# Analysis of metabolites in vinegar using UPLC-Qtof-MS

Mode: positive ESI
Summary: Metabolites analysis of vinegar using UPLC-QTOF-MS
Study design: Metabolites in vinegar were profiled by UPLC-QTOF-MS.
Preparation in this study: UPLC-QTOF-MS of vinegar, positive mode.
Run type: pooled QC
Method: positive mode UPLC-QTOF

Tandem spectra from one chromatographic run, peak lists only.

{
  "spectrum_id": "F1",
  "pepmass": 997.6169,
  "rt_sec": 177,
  "peak_list": [[995.6816, 1.00], [496.3420, 0.97], [520.3427, 0.27], [518.3237, 0.05], [478.3315, 0.02]]
}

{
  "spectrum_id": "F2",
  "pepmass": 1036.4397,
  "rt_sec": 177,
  "peak_list": [[1021.6947, 1.00], [520.3314, 0.12], [520.3493, 0.09], [1021.6169, 0.08], [502.3246, 0.04]]
}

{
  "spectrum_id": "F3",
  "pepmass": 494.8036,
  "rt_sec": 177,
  "peak_list": [[184.0728, 1.00], [104.1057, 0.55], [477.3186, 0.16], [185.0756, 0.14], [476.3126, 0.09], [105.1085, 0.07], [86.0952, 0.05], [311.2577, 0.03], [258.1073, 0.03], [312.2593, 0.02]]
}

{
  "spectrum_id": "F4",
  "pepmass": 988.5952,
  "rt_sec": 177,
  "peak_list": [[979.6794, 1.00], [496.3334, 0.04], [483.3436, 0.03], [495.3344, 0.03]]
}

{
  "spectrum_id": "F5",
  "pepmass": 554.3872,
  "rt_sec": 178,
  "peak_list": [[496.3394, 1.00], [104.1044, 0.12], [478.3271, 0.12], [184.0737, 0.11], [475.2163, 0.02]]
}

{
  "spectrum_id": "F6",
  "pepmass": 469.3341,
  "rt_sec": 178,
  "peak_list": [[184.0726, 1.00], [104.1060, 0.53], [185.0756, 0.26], [451.3016, 0.26], [105.1092, 0.17], [286.2480, 0.04], [86.0948, 0.03], [313.2771, 0.03], [392.2269, 0.02]]
}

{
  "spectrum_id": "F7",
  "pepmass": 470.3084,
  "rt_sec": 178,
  "peak_list": [[184.0735, 1.00], [470.3152, 0.67], [104.1055, 0.56], [185.0765, 0.39], [186.0765, 0.24], [452.3058, 0.22], [451.3013, 0.20], [105.1091, 0.18], [286.2461, 0.06], [124.9999, 0.04], [106.1131, 0.04], [259.1136, 0.04], [86.0974, 0.03], [286.2590, 0.03]]
}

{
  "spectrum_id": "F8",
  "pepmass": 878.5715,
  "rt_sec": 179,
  "peak_list": [[574.3139, 1.00], [575.4990, 0.46], [262.0487, 0.21], [860.5544, 0.14], [716.5312, 0.08], [878.5718, 0.07], [521.3000, 0.06], [860.6033, 0.06], [313.2729, 0.05], [842.5510, 0.05], [539.3134, 0.05], [716.5109, 0.05], [556.3314, 0.02], [555.0696, 0.02]]
}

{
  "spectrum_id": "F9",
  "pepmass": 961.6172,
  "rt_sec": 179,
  "peak_list": [[482.3329, 1.00], [575.5090, 0.95], [860.5789, 0.90], [480.3062, 0.89], [575.4901, 0.65], [482.3057, 0.32], [794.5275, 0.31], [468.3072, 0.27], [716.5381, 0.26], [842.5765, 0.21], [842.5357, 0.21], [878.5980, 0.15], [860.5447, 0.14], [575.4747, 0.12]]
}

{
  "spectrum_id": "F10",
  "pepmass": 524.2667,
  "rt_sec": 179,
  "peak_list": [[184.0724, 1.00], [104.1053, 0.56], [506.3552, 0.36], [481.2343, 0.22], [463.2200, 0.06], [341.3098, 0.05], [258.1081, 0.03]]
}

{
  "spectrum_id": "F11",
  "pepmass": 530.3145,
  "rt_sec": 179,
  "peak_list": [[524.3716, 1.00], [184.0707, 0.29], [506.3589, 0.20], [389.3068, 0.14], [481.2358, 0.09], [104.1058, 0.07], [524.2801, 0.05], [512.3187, 0.04], [358.3141, 0.03]]
}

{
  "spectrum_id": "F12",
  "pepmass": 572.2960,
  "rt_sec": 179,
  "peak_list": [[572.3041, 1.00], [262.0505, 0.43], [104.1065, 0.07], [311.2597, 0.05], [362.0927, 0.05], [389.3004, 0.04], [266.0907, 0.04], [555.4205, 0.02], [554.2930, 0.02], [184.0725, 0.02], [182.0838, 0.01]]
}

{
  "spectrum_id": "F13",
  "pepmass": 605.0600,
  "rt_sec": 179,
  "peak_list": [[572.3024, 1.00], [547.2605, 0.45], [572.3477, 0.19], [262.0744, 0.10], [572.2703, 0.10], [262.0486, 0.07], [311.2619, 0.05], [288.0408, 0.05], [104.1107, 0.03]]
}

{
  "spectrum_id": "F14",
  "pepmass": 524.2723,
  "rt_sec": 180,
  "peak_list": [[184.0729, 1.00], [104.1060, 0.49], [506.3585, 0.41], [481.2339, 0.29], [463.2226, 0.08], [524.2708, 0.05], [341.3066, 0.05], [258.1089, 0.03]]
}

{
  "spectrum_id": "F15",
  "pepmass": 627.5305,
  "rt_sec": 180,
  "peak_list": [[341.3063, 1.00], [560.3319, 0.40], [560.2953, 0.33], [542.3334, 0.20], [262.0525, 0.10], [560.3605, 0.08], [105.0696, 0.06], [507.3725, 0.06], [107.0867, 0.05], [121.1006, 0.05], [91.0549, 0.05], [343.2582, 0.05], [184.0791, 0.04], [175.1512, 0.04]]
}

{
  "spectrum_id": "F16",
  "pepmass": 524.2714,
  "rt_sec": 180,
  "peak_list": [[184.0724, 1.00], [104.1058, 0.50], [506.3645, 0.33], [481.2332, 0.26], [463.2206, 0.07], [361.2733, 0.07], [524.2768, 0.06], [341.3004, 0.04], [459.2531, 0.04], [258.1118, 0.04], [86.0958, 0.02]]
}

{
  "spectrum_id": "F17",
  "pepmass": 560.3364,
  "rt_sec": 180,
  "peak_list": [[560.3417, 1.00], [524.3689, 0.69], [184.0692, 0.21], [506.3570, 0.19], [104.1051, 0.12], [262.0489, 0.10], [481.2323, 0.07], [542.3213, 0.06], [524.2731, 0.05], [463.2410, 0.03], [182.0852, 0.02], [299.2625, 0.02], [341.3113, 0.02], [258.1079, 0.02]]
}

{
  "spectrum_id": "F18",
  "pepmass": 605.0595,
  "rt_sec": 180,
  "peak_list": [[560.3286, 1.00], [547.2745, 0.63], [560.3538, 0.55], [262.0604, 0.09], [560.3027, 0.09], [177.0435, 0.05]]
}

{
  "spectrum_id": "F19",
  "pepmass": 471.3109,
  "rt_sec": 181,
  "peak_list": [[471.3165, 1.00], [184.0711, 0.76], [104.1045, 0.44], [431.2782, 0.39], [186.0755, 0.34], [185.0735, 0.33], [466.2927, 0.31], [105.1093, 0.22], [186.0884, 0.17], [106.1113, 0.15], [187.0806, 0.15], [448.3055, 0.14], [394.2373, 0.13], [453.3143, 0.12]]
}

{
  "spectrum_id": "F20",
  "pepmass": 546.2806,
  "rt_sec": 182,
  "peak_list": [[546.2821, 1.00], [262.0489, 0.43], [339.2882, 0.24], [104.1055, 0.15], [184.0708, 0.09], [528.3305, 0.09], [489.2992, 0.06], [528.2925, 0.06], [544.6572, 0.05], [528.2778, 0.03], [86.0948, 0.02], [182.0870, 0.02], [166.0576, 0.01], [507.3806, 0.01]]
}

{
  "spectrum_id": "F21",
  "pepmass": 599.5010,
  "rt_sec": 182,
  "peak_list": [[313.2769, 1.00], [184.0747, 0.35], [540.3599, 0.30], [343.0767, 0.16], [262.0450, 0.07]]
}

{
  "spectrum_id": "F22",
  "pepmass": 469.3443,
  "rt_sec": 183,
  "peak_list": [[104.1062, 1.00], [184.0724, 0.87], [105.1086, 0.31], [185.0757, 0.27], [451.3010, 0.21], [314.2784, 0.18], [328.2930, 0.18], [286.2428, 0.06], [313.2768, 0.05], [86.0981, 0.05], [455.3240, 0.02], [451.3284, 0.02], [392.2507, 0.02], [125.0001, 0.02]]
}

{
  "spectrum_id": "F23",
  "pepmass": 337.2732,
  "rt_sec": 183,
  "peak_list": [[182.0805, 1.00], [154.0849, 0.78], [130.0639, 0.54], [69.0679, 0.28], [95.0887, 0.24], [175.0879, 0.20], [139.1117, 0.18], [67.0559, 0.16], [158.0590, 0.14], [93.0649, 0.11], [81.0664, 0.07], [274.2644, 0.06], [205.0447, 0.05]]
}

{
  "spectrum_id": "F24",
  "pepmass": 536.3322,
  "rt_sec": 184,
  "peak_list": [[536.3375, 1.00], [281.0518, 0.94], [184.0727, 0.52], [415.0338, 0.41], [518.3304, 0.29], [104.1065, 0.23], [503.1108, 0.19], [341.0163, 0.16], [326.9706, 0.10], [299.0621, 0.09], [221.0835, 0.09], [439.2156, 0.09], [223.0610, 0.08], [147.0660, 0.07]]
}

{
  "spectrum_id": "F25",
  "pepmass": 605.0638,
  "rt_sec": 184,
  "peak_list": [[603.5391, 1.00], [179.0361, 0.03]]
}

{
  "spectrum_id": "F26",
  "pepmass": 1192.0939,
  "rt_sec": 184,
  "peak_list": [[872.0811, 1.00], [817.0673, 0.56], [819.0822, 0.49], [603.5335, 0.46], [874.0744, 0.33], [821.0715, 0.28], [817.1130, 0.19], [871.0986, 0.18], [870.0806, 0.14], [870.1058, 0.12], [819.0594, 0.12], [870.0506, 0.08], [925.1017, 0.06], [873.0728, 0.06]]
}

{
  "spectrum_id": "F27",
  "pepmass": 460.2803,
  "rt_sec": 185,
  "peak_list": [[313.2759, 1.00], [454.3269, 0.22], [282.2699, 0.11], [104.1073, 0.07], [239.2346, 0.05], [454.3453, 0.03]]
}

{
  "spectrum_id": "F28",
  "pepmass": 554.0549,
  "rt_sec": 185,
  "peak_list": [[104.1059, 1.00], [184.0734, 0.64], [448.0553, 0.61], [342.0404, 0.54], [520.3293, 0.50], [536.3334, 0.42], [179.0425, 0.39], [444.0648, 0.38], [424.2161, 0.37], [340.0519, 0.37], [338.0499, 0.30], [393.0527, 0.22], [285.0475, 0.18], [446.0462, 0.15]]
}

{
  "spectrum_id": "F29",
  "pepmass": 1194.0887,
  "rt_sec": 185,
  "peak_list": [[874.0921, 1.00], [819.0704, 0.62], [604.5415, 0.40], [821.0708, 0.33], [823.0785, 0.30], [872.1057, 0.30], [872.0684, 0.27], [873.0941, 0.20], [871.0804, 0.20], [817.0960, 0.13], [817.0744, 0.11], [927.0610, 0.07], [874.5732, 0.07], [876.0840, 0.04]]
}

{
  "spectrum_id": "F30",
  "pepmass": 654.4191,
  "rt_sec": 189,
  "peak_list": [[425.3459, 1.00], [443.3599, 0.36], [407.3464, 0.26], [550.3110, 0.22], [443.3354, 0.22], [297.2515, 0.16], [550.3280, 0.10], [425.3223, 0.09], [407.3239, 0.04], [241.1900, 0.03], [184.0745, 0.03]]
}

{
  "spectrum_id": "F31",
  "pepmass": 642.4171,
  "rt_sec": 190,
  "peak_list": [[520.3449, 1.00], [413.3412, 0.41], [184.0696, 0.35], [502.3249, 0.32], [448.3666, 0.09], [446.0596, 0.06], [104.1099, 0.02], [413.3787, 0.02]]
}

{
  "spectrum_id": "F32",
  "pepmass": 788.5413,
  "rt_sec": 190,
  "peak_list": [[788.5496, 1.00], [184.0715, 0.17], [770.5333, 0.03]]
}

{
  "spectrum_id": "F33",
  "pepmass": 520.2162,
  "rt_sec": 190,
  "peak_list": [[184.0726, 1.00], [104.1052, 0.32], [502.3345, 0.21], [299.1233, 0.10], [281.1229, 0.07], [443.2531, 0.04]]
}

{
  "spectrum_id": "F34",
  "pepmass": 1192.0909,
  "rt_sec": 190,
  "peak_list": [[872.0777, 1.00], [817.0713, 0.65], [819.0738, 0.63], [871.0889, 0.44], [874.0892, 0.42], [870.0750, 0.37], [821.0554, 0.29], [873.0816, 0.28], [821.0806, 0.23], [819.1007, 0.22], [815.0707, 0.18], [925.0775, 0.15], [817.1035, 0.15], [872.1198, 0.15]]
}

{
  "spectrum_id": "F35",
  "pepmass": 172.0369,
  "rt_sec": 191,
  "peak_list": [[81.0688, 1.00], [95.0857, 0.40], [79.0525, 0.21], [137.1315, 0.15], [43.0513, 0.14], [129.0488, 0.10], [56.0459, 0.06], [155.0587, 0.05]]
}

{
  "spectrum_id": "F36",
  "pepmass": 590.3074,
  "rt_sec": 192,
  "peak_list": [[538.3522, 1.00], [520.3331, 0.42], [184.0688, 0.16], [262.0511, 0.13], [520.3570, 0.12], [104.1082, 0.11], [505.1063, 0.10], [329.2710, 0.03]]
}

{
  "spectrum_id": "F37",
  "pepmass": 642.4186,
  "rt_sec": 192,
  "peak_list": [[589.4012, 1.00], [413.3740, 0.94], [413.3438, 0.86], [395.3423, 0.29], [159.0291, 0.13], [413.3186, 0.13], [413.4013, 0.13], [257.2282, 0.10], [546.3358, 0.10], [194.0674, 0.09], [243.2208, 0.06], [393.3520, 0.04]]
}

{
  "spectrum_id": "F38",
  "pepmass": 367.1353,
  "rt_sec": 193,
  "peak_list": [[322.1131, 1.00], [350.1130, 0.54], [332.1110, 0.49], [276.1215, 0.42], [290.0838, 0.34], [291.0921, 0.23], [146.0577, 0.04]]
}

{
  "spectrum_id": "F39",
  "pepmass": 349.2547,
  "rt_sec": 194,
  "peak_list": [[331.1215, 1.00], [129.0529, 0.35], [171.1153, 0.24], [43.0543, 0.12], [121.0985, 0.10], [185.1094, 0.08], [81.0686, 0.05]]
}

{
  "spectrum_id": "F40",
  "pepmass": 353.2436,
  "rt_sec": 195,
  "peak_list": [[146.0599, 1.00], [243.1450, 0.80], [174.0513, 0.49], [235.1511, 0.30], [148.1220, 0.24], [217.0524, 0.23], [88.0369, 0.20], [93.0663, 0.15], [353.2400, 0.15], [145.1051, 0.14], [99.0030, 0.12], [120.0443, 0.09], [116.0543, 0.08], [94.0610, 0.08]]
}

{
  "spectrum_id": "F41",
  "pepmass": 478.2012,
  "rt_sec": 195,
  "peak_list": [[414.2990, 1.00], [339.2698, 0.28], [321.2550, 0.14], [215.1773, 0.08], [332.2199, 0.08], [415.3127, 0.07], [318.2036, 0.06], [396.2766, 0.05], [337.2787, 0.05], [304.1883, 0.04], [243.2096, 0.04], [252.1686, 0.03], [257.1875, 0.03], [203.1409, 0.03]]
}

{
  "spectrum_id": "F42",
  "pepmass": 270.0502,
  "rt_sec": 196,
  "peak_list": [[146.0591, 1.00], [174.0534, 0.37], [88.0373, 0.21], [94.0634, 0.20], [120.0440, 0.15], [136.0734, 0.09], [192.0608, 0.07], [118.0609, 0.06], [140.0178, 0.05], [150.0548, 0.05], [132.0461, 0.05], [116.0328, 0.05], [70.0274, 0.04], [74.0233, 0.04]]
}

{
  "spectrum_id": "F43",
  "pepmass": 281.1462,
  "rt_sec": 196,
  "peak_list": [[265.0172, 1.00], [248.9813, 0.71], [151.0240, 0.30], [248.9964, 0.26], [134.0974, 0.22], [149.0223, 0.16], [73.0440, 0.15], [150.0247, 0.12], [207.0246, 0.09], [134.0905, 0.07], [133.0810, 0.07], [57.0671, 0.07], [107.0812, 0.07]]
}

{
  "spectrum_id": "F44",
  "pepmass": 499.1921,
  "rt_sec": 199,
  "peak_list": [[112.0486, 1.00], [104.1059, 0.08], [228.0985, 0.05], [113.0477, 0.04], [184.0674, 0.04], [105.1101, 0.03], [105.1159, 0.02]]
}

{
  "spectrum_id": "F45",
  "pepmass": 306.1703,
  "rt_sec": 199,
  "peak_list": [[149.0220, 1.00], [279.0949, 0.74], [85.0283, 0.32], [201.0425, 0.31], [221.1308, 0.16], [73.0622, 0.13], [103.0545, 0.12], [158.9924, 0.12], [61.0091, 0.09], [145.0745, 0.08], [144.0938, 0.06], [57.0692, 0.05]]
}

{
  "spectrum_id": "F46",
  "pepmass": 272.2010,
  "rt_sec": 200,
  "peak_list": [[112.0503, 1.00], [75.0248, 0.33], [114.1255, 0.26], [186.1697, 0.09], [95.0220, 0.07], [140.0515, 0.05], [85.0250, 0.04], [84.0845, 0.04], [122.0296, 0.02]]
}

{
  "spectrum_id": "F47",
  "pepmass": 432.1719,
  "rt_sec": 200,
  "peak_list": [[414.2974, 1.00], [112.0500, 0.35], [175.1478, 0.35], [339.2663, 0.29], [277.1169, 0.23], [217.1640, 0.21], [339.2744, 0.19], [201.1694, 0.15], [161.1333, 0.13], [163.1118, 0.04], [149.1316, 0.04], [98.9763, 0.03]]
}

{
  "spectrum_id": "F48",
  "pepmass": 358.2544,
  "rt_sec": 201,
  "peak_list": [[112.0501, 1.00], [341.0966, 0.50], [85.0279, 0.45], [113.0537, 0.29], [280.1244, 0.27], [256.9675, 0.17], [71.0838, 0.09], [135.1154, 0.06], [95.0850, 0.05]]
}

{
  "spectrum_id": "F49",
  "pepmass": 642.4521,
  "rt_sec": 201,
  "peak_list": [[589.4105, 1.00], [413.3825, 0.96], [431.3768, 0.14], [571.3989, 0.13], [411.3735, 0.11], [395.3209, 0.11], [558.3434, 0.11], [159.0289, 0.09], [203.1775, 0.06], [395.3698, 0.04], [215.1789, 0.03], [624.4646, 0.03], [395.3558, 0.02]]
}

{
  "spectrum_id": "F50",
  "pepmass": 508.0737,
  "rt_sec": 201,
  "peak_list": [[332.0491, 1.00], [112.0480, 0.70], [315.1126, 0.28], [473.2487, 0.23]]
}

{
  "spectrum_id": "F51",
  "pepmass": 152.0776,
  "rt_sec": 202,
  "peak_list": [[58.0632, 1.00], [152.0772, 0.31], [106.0629, 0.23], [59.0718, 0.19], [110.0637, 0.18], [107.0651, 0.12], [93.0628, 0.08], [59.0474, 0.02]]
}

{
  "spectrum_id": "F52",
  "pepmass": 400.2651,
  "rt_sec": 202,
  "peak_list": [[400.2709, 1.00], [322.9871, 0.29], [119.0864, 0.11], [99.0413, 0.06], [161.1351, 0.04]]
}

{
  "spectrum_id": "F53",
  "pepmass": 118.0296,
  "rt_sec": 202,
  "peak_list": [[58.0641, 1.00], [59.0740, 0.39], [46.9967, 0.22], [72.0459, 0.16], [62.0015, 0.15], [59.0452, 0.15], [90.0063, 0.06]]
}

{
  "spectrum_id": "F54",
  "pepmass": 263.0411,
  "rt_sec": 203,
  "peak_list": [[101.0084, 1.00], [104.9943, 0.31], [82.9965, 0.30], [143.0577, 0.18], [142.0830, 0.18], [203.0213, 0.15], [158.0611, 0.06], [142.0328, 0.06], [111.0016, 0.05], [98.9777, 0.05]]
}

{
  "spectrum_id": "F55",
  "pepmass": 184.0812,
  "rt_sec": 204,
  "peak_list": [[82.9967, 1.00], [111.0027, 0.35], [101.0086, 0.20], [70.0657, 0.06], [124.0253, 0.06], [101.9465, 0.05], [96.0468, 0.03], [84.0431, 0.02], [78.0304, 0.02]]
}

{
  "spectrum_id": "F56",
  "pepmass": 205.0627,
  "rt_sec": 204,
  "peak_list": [[159.0542, 1.00], [132.0430, 0.29], [69.0326, 0.25], [111.0013, 0.17], [131.0580, 0.15], [161.0674, 0.13], [45.0422, 0.11], [112.9974, 0.07], [104.9529, 0.07], [82.9970, 0.05]]
}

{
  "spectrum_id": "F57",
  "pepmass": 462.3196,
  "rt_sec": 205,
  "peak_list": [[341.0219, 1.00], [429.0781, 0.24], [444.3097, 0.21], [147.0631, 0.15], [321.2603, 0.14], [339.2719, 0.10], [207.0320, 0.08], [173.1274, 0.07], [187.1452, 0.06], [106.0467, 0.06], [85.0286, 0.05], [73.0443, 0.04], [60.0447, 0.03], [85.0993, 0.03]]
}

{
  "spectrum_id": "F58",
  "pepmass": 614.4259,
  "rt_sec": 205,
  "peak_list": [[561.3876, 1.00], [484.3086, 0.84], [543.3793, 0.63], [359.0669, 0.55], [385.3328, 0.38], [561.3453, 0.36], [385.3604, 0.26], [484.2792, 0.25], [367.3315, 0.22], [484.2993, 0.17], [81.0703, 0.14], [104.1077, 0.04]]
}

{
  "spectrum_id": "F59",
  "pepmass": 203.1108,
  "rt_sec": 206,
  "peak_list": [[82.9967, 1.00], [101.0064, 0.45], [111.0015, 0.36], [150.0679, 0.26], [125.0102, 0.24], [101.9743, 0.13], [105.0682, 0.09], [130.0665, 0.05], [93.0708, 0.04], [46.0649, 0.03]]
}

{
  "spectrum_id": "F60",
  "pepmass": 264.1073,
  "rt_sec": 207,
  "peak_list": [[85.0282, 1.00], [98.9737, 0.36], [102.0133, 0.23], [144.0937, 0.15], [102.0918, 0.12], [84.0779, 0.11], [123.0450, 0.10], [204.0884, 0.04], [168.0668, 0.04], [93.0695, 0.03]]
}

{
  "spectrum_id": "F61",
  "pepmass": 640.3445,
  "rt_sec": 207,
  "peak_list": [[337.2733, 1.00], [291.0686, 0.83], [159.0266, 0.11], [556.3028, 0.10], [478.2998, 0.06], [133.0858, 0.05], [622.3257, 0.04], [286.0710, 0.03], [604.3569, 0.03], [309.1910, 0.03], [89.0557, 0.02]]
}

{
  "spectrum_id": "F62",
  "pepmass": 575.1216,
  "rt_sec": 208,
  "peak_list": [[291.0712, 1.00], [307.0423, 0.63], [159.0251, 0.13]]
}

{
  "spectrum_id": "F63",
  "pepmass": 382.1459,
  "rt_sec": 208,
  "peak_list": [[137.0449, 1.00], [281.0527, 0.26], [114.0637, 0.23], [182.0814, 0.09], [265.0163, 0.06], [265.0326, 0.02]]
}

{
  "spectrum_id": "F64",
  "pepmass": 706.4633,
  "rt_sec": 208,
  "peak_list": [[706.4684, 1.00], [184.0737, 0.55], [628.3331, 0.30], [361.2780, 0.21], [580.2907, 0.17], [580.3177, 0.17], [610.3125, 0.14], [628.3171, 0.09], [544.2954, 0.08], [502.3098, 0.05], [361.2598, 0.04], [592.3151, 0.04], [562.3088, 0.03]]
}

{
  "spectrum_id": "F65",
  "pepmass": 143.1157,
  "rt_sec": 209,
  "peak_list": [[96.0671, 1.00], [97.0783, 0.42], [125.0730, 0.40], [81.0443, 0.23], [95.0615, 0.18], [84.0846, 0.15], [69.0529, 0.15], [59.0511, 0.08], [82.9981, 0.07], [67.0571, 0.04], [99.0909, 0.03], [67.0514, 0.02]]
}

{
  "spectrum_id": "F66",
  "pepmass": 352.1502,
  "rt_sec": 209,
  "peak_list": [[84.0797, 1.00], [173.0703, 0.85], [161.0712, 0.38], [137.0469, 0.38], [172.0659, 0.30], [175.0875, 0.29], [171.0555, 0.25], [214.1000, 0.16], [215.0798, 0.13], [305.1169, 0.13], [187.0813, 0.12], [257.0896, 0.12], [220.0355, 0.11], [181.0147, 0.10]]
}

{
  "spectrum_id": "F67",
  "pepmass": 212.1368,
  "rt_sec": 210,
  "peak_list": [[98.0680, 1.00], [212.1349, 0.48], [154.0480, 0.41], [121.0735, 0.26], [97.0609, 0.23], [176.1196, 0.10], [68.0519, 0.09], [53.0373, 0.05], [57.0405, 0.03]]
}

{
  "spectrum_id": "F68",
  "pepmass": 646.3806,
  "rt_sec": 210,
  "peak_list": [[341.2988, 1.00], [560.3336, 0.60], [608.3590, 0.28], [482.3270, 0.25], [562.3315, 0.10], [484.3230, 0.09], [361.2576, 0.08], [590.3704, 0.07], [562.3427, 0.07], [558.3300, 0.07], [506.3232, 0.06], [361.2743, 0.05], [343.3186, 0.05], [342.3041, 0.05]]
}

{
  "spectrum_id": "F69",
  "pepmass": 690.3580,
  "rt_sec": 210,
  "peak_list": [[387.2882, 1.00], [606.3246, 0.63], [528.3026, 0.36], [654.3519, 0.23], [636.3090, 0.20], [672.3606, 0.17], [588.3138, 0.13], [528.3156, 0.09], [429.3625, 0.08], [145.1032, 0.08], [594.3522, 0.03], [570.3364, 0.03]]
}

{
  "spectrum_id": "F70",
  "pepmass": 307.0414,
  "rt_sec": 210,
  "peak_list": [[159.0256, 1.00], [225.0056, 0.18], [174.9962, 0.04]]
}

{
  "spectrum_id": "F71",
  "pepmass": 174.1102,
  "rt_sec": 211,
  "peak_list": [[130.0665, 1.00], [128.0477, 0.52], [130.0882, 0.25], [96.0664, 0.24], [84.0433, 0.18], [70.0638, 0.16], [100.0689, 0.10], [42.0401, 0.06], [130.0218, 0.06], [73.0523, 0.04], [43.0154, 0.03]]
}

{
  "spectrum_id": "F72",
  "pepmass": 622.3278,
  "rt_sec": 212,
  "peak_list": [[502.2827, 1.00], [337.2728, 0.55], [538.2860, 0.43], [417.2390, 0.25], [337.2892, 0.18], [622.3329, 0.17], [528.4457, 0.08], [556.3121, 0.04], [170.0840, 0.02]]
}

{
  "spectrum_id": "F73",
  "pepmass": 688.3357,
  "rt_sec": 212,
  "peak_list": [[568.2947, 1.00], [688.3270, 0.50], [662.3271, 0.43], [385.2775, 0.29], [652.3198, 0.13], [431.0952, 0.09], [626.2971, 0.09], [526.2712, 0.08], [508.2823, 0.08], [644.2837, 0.07], [626.3207, 0.07], [567.2809, 0.06], [177.1196, 0.06], [206.0197, 0.05]]
}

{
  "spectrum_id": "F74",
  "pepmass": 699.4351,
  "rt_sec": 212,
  "peak_list": [[291.0711, 1.00], [688.3050, 0.33], [177.1112, 0.32], [370.1146, 0.30], [369.1229, 0.30], [282.0489, 0.27], [221.0863, 0.19], [133.0838, 0.18], [89.0629, 0.12], [688.3806, 0.08], [688.4248, 0.08], [296.1053, 0.05]]
}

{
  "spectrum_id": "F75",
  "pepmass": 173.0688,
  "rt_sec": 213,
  "peak_list": [[155.0591, 1.00], [173.0667, 0.62], [118.0651, 0.58], [146.0590, 0.40], [46.0638, 0.34], [156.0637, 0.21], [55.0528, 0.18], [95.0565, 0.18], [117.0554, 0.18], [145.0746, 0.15], [71.0637, 0.14], [68.0483, 0.14], [145.0484, 0.10], [129.0584, 0.09]]
}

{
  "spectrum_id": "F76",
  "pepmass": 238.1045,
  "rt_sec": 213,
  "peak_list": [[173.0686, 1.00], [121.0624, 0.92], [155.0530, 0.76], [172.0612, 0.64], [146.0635, 0.41], [178.0886, 0.39], [118.0649, 0.32], [156.0672, 0.26], [171.0555, 0.22], [145.0771, 0.20], [91.0575, 0.12], [87.0409, 0.08], [46.0640, 0.03]]
}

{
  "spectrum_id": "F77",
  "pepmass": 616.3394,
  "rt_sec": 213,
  "peak_list": [[313.2719, 1.00], [532.3018, 0.98], [580.3276, 0.49], [562.3181, 0.25], [580.3484, 0.22], [514.2949, 0.21], [436.2737, 0.17], [454.2998, 0.16], [616.3424, 0.09], [454.2794, 0.07], [598.3531, 0.06], [140.0675, 0.06], [496.2940, 0.06], [393.2428, 0.05]]
}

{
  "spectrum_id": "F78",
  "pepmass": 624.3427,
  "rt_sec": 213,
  "peak_list": [[339.2896, 1.00], [544.3043, 0.25], [532.3177, 0.19], [313.2737, 0.19], [588.3415, 0.15], [532.2968, 0.14], [496.3027, 0.13], [220.0316, 0.11], [562.3128, 0.11], [540.3022, 0.11], [532.2750, 0.10], [532.3398, 0.10], [295.1065, 0.10], [462.2952, 0.10]]
}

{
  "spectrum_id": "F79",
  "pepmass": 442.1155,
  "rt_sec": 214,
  "peak_list": [[355.2611, 1.00], [373.2711, 0.21], [174.0358, 0.14], [159.0278, 0.08], [291.0707, 0.06], [337.2518, 0.05], [245.1467, 0.04], [319.2406, 0.04]]
}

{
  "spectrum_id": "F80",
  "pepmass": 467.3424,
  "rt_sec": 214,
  "peak_list": [[59.0585, 1.00], [454.3682, 0.21], [318.2103, 0.17], [127.0964, 0.11], [149.1316, 0.02]]
}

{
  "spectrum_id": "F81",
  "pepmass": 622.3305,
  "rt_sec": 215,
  "peak_list": [[337.2730, 1.00], [174.0381, 0.24], [502.2756, 0.12], [431.2716, 0.09], [586.2970, 0.09], [460.2824, 0.08], [286.0671, 0.07], [586.3150, 0.06], [622.3276, 0.05]]
}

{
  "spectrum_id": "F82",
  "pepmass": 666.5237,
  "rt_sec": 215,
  "peak_list": [[546.3099, 1.00], [630.3392, 0.79], [504.3044, 0.30], [648.3475, 0.28], [313.2693, 0.27], [363.2877, 0.27], [585.4501, 0.18], [582.3198, 0.17], [504.3268, 0.15], [362.2728, 0.13], [603.4474, 0.12], [532.3066, 0.11], [582.2938, 0.11], [546.2814, 0.11]]
}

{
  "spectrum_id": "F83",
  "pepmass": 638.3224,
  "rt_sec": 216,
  "peak_list": [[567.4457, 1.00], [335.2539, 0.36], [549.4239, 0.23], [585.4244, 0.22], [518.2801, 0.20], [585.4537, 0.19], [263.1982, 0.18], [531.4201, 0.15], [337.2749, 0.15], [518.3009, 0.10], [554.2993, 0.09], [620.3256, 0.08], [602.2988, 0.08], [335.2811, 0.06]]
}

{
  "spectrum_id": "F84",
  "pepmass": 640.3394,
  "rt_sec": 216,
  "peak_list": [[337.2737, 1.00], [478.2921, 0.14], [556.3026, 0.11], [604.3217, 0.08], [586.3115, 0.07], [520.3021, 0.06], [460.2781, 0.04], [622.3339, 0.04], [568.3011, 0.02]]
}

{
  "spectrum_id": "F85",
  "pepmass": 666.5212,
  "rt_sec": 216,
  "peak_list": [[546.3178, 1.00], [630.3383, 0.65], [648.3494, 0.37], [504.2963, 0.36], [363.2891, 0.19], [612.3382, 0.14], [582.3227, 0.12], [567.4449, 0.11], [461.2623, 0.11], [503.2973, 0.08], [486.2940, 0.08], [443.2445, 0.07], [542.2822, 0.07], [626.3060, 0.06]]
}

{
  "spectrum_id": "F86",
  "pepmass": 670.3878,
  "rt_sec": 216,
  "peak_list": [[546.3052, 1.00], [666.3585, 0.79], [630.3298, 0.47], [582.3258, 0.35], [648.3303, 0.35], [461.2747, 0.35], [423.3254, 0.27], [504.2942, 0.20], [550.3570, 0.19], [459.3411, 0.17], [545.3066, 0.17], [589.4427, 0.16], [363.3116, 0.15], [546.3420, 0.15]]
}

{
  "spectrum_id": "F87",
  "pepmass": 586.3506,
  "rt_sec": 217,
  "peak_list": [[126.0651, 1.00], [515.2943, 0.90], [533.3110, 0.56], [133.0802, 0.08], [339.2660, 0.04]]
}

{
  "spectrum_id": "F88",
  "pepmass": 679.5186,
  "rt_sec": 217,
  "peak_list": [[361.2718, 1.00], [502.2902, 0.80], [580.3013, 0.52], [628.3221, 0.49], [544.3079, 0.46], [610.3124, 0.43], [484.2906, 0.25], [646.3167, 0.19], [592.3073, 0.17], [544.2791, 0.13], [664.3281, 0.11], [562.2778, 0.10], [562.3278, 0.09], [526.3022, 0.08]]
}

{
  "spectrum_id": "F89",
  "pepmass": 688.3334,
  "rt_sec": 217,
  "peak_list": [[568.2933, 1.00], [562.2809, 0.20], [526.3083, 0.12], [652.3121, 0.08], [646.3180, 0.08], [385.2684, 0.08], [604.2964, 0.08], [670.3299, 0.07], [385.2913, 0.05], [280.0846, 0.04], [652.3388, 0.03], [634.3321, 0.02], [629.3492, 0.02], [604.2817, 0.02]]
}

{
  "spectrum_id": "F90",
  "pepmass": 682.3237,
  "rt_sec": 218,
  "peak_list": [[562.2800, 1.00], [628.3272, 0.62], [544.3014, 0.61], [580.3010, 0.34], [664.3469, 0.32], [361.2745, 0.32], [502.2897, 0.31], [646.3362, 0.27], [664.3224, 0.22], [484.2823, 0.19], [610.3180, 0.14], [646.3083, 0.11], [459.2293, 0.07], [526.2918, 0.07]]
}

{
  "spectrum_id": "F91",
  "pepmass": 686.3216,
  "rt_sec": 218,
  "peak_list": [[566.2814, 1.00], [686.3274, 0.40], [650.2982, 0.17], [357.0644, 0.08], [668.3018, 0.06], [431.0766, 0.05], [431.1032, 0.05], [430.0970, 0.05], [355.0740, 0.05], [562.2857, 0.05], [481.2482, 0.04], [524.2745, 0.04], [650.2614, 0.03], [429.0886, 0.03]]
}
